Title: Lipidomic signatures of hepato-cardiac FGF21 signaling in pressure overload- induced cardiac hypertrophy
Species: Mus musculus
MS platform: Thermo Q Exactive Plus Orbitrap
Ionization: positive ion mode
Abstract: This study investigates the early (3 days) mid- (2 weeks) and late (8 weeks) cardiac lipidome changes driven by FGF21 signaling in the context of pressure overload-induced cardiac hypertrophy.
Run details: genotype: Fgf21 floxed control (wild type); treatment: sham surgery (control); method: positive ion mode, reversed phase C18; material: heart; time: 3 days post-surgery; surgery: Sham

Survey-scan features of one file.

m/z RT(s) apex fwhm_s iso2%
193.7061 427 1.3e5 10 -
197.7675 427 1.2e5 5 -
832.5662 428 4.8e5 7 -
189.7659 428 3.7e5 8 -
828.6534 428 3.7e5 11 -
355.2839 428 1.5e5 6 -
197.7655 428 1.2e5 4 -
452.3935 428 9.9e4 30 -
517.8834 429 2.7e5 5 -
759.2460 429 2.1e5 7 -
826.5934 429 1.8e5 10 -
837.6085 430 3.2e5 11 -
802.6046 430 2.4e5 15 -
690.5075 430 2.2e5 10 -
399.2496 430 1.5e5 39 -
1175.8351 430 1.3e5 7 -
1182.3113 430 8.5e4 8 -
171.1376 431 6.6e4 36 -
838.5572 432 1.0e6 15 18
816.6191 432 8.9e5 15 -
769.5549 432 3.0e5 7 -
698.5119 432 2.9e5 8 -
928.6523 432 1.5e5 6 -
318.3145 432 1.1e5 12 -
429.3717 433 1.4e6 8 -
430.3802 433 1.3e6 8 -
812.5553 433 4.6e5 4 -
796.5228 433 3.9e5 14 -
710.5118 433 1.8e5 9 -
691.5092 433 1.3e5 9 -
165.0907 433 1.2e5 15 -
724.5275 434 1.4e6 9 14
171.1852 434 9.2e5 21 -
169.1696 434 8.2e5 8 -
768.5498 434 3.2e5 6 -
865.6487 434 3.0e5 9 -
867.5640 434 2.0e5 12 -
1482.0847 434 1.4e5 6 -
180.1379 434 1.1e5 10 -
861.4909 434 7.2e4 5 -
